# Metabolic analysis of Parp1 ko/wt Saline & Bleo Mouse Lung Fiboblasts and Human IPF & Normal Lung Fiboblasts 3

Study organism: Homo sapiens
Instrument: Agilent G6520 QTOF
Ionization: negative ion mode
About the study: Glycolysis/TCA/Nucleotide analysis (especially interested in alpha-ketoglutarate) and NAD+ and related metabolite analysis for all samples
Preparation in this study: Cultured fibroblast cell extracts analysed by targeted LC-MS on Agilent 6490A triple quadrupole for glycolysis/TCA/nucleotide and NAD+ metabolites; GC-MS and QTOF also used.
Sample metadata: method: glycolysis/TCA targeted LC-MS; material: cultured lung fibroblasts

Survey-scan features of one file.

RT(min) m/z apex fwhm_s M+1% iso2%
27.60 192.957 7.4e2 9 - -
27.61 309.172 9.9e2 40 - -
27.63 234.920 7.4e2 12 - -
27.65 292.888 6.4e2 28 - -
27.65 489.279 6.2e2 31 - -
27.66 176.983 7.1e2 13 - -
27.68 487.280 9.9e2 33 - -
27.68 330.916 9.5e2 26 - -
27.68 250.977 6.3e2 18 - -
27.70 174.954 1.6e3 13 - -
27.70 336.897 7.9e2 36 - -
27.71 257.818 9.0e2 28 - -
27.71 1034.990 8.9e2 43 - -
27.71 209.937 8.6e2 21 - -
27.71 112.986 8.3e2 5 - -
27.73 209.065 6.7e2 9 - -
27.75 248.045 1.2e3 7 - -
27.76 121.032 1.0e3 22 - -
27.76 299.006 8.0e2 10 - -
27.76 195.034 6.6e2 9 - -
27.78 284.264 1.1e3 11 - -
27.78 269.247 6.1e2 4 - -
27.80 281.246 1.0e3 31 - -
27.80 155.948 8.8e2 19 - -
27.81 258.921 1.7e3 82 - -
27.81 177.037 9.0e2 13 - -
27.81 958.506 8.2e2 45 - -
27.81 234.925 8.1e2 10 - -
27.83 208.070 1.2e3 20 - -
27.83 233.924 7.7e2 18 - -
27.83 325.182 7.4e2 48 - -
27.85 274.051 1.0e3 45 - -
27.85 339.031 8.8e2 42 - -
27.85 255.820 8.1e2 7 - -
27.88 581.961 1.1e3 13 - -
27.88 174.989 8.7e2 20 - -
27.88 176.988 7.2e2 13 - -
27.91 312.906 1.1e3 63 - -
27.91 435.081 7.4e2 17 - -
27.93 209.934 9.3e2 51 - -
27.95 209.067 6.9e2 25 - -
27.96 142.019 6.8e2 11 - -
27.98 312.171 1.4e3 64 - -
27.98 255.821 8.2e2 41 - -
27.98 1008.005 7.3e2 33 - -
27.98 199.170 7.1e2 24 - -
27.98 234.924 5.9e2 14 - -
28.00 725.526 7.2e2 17 - -
28.00 981.662 6.5e2 7 - -
28.01 288.908 1.3e3 63 - -
28.01 112.985 8.0e2 30 - -
28.01 1046.012 6.0e2 24 - -
28.03 263.051 9.9e2 32 - -
28.03 785.976 8.1e2 17 - -
28.03 487.285 7.3e2 10 - -
28.03 257.820 7.3e2 32 - -
28.03 116.073 5.8e2 13 - -
28.05 183.005 7.1e2 13 - -
28.08 116.970 1.2e3 51 - -
28.08 223.019 6.8e2 8 - -
28.08 709.938 6.1e2 68 - -
28.08 192.065 5.8e2 9 - -
28.10 330.918 1.0e3 79 - -
28.10 339.030 7.4e2 14 - -
28.11 130.086 8.2e2 32 - -
28.13 1034.990 1.0e3 90 - -
28.13 299.004 8.5e2 21 - -
28.13 316.059 6.8e2 17 - -
28.18 227.200 1.5e3 77 - -
28.18 284.266 1.3e3 41 - -
28.18 309.170 5.8e2 12 - -
28.20 248.044 1.2e3 23 - -
28.20 357.931 7.0e2 29 - -
28.20 287.910 6.0e2 23 - -
28.20 156.943 5.9e2 16 - -
28.21 270.935 6.1e2 26 - -
28.23 271.160 6.8e2 12 - -
28.23 192.068 5.8e2 20 - -
28.25 856.980 9.8e2 58 - -
28.26 128.036 1.0e3 20 - -
28.26 177.039 8.6e2 51 - -
28.26 152.935 7.7e2 15 - -
28.28 309.177 8.8e2 29 - -
28.28 271.086 6.2e2 12 - -
28.28 487.281 6.1e2 11 - -
28.31 281.248 1.2e3 38 - -
28.31 234.924 7.4e2 4 - -
28.31 292.892 6.0e2 11 - -
28.33 242.221 5.7e2 11 - -
28.35 121.034 9.5e2 8 - -
28.36 193.053 1.7e3 105 - -
28.36 234.921 8.8e2 9 - -
28.36 209.069 7.2e2 14 - -
28.36 183.007 6.3e2 16 - -
28.41 345.087 8.6e2 74 - -
28.41 195.029 5.9e2 7 - -
28.43 339.031 8.1e2 35 - -
28.46 299.002 8.4e2 20 - -
28.46 325.182 8.2e2 27 - -
28.48 208.070 1.4e3 35 - -
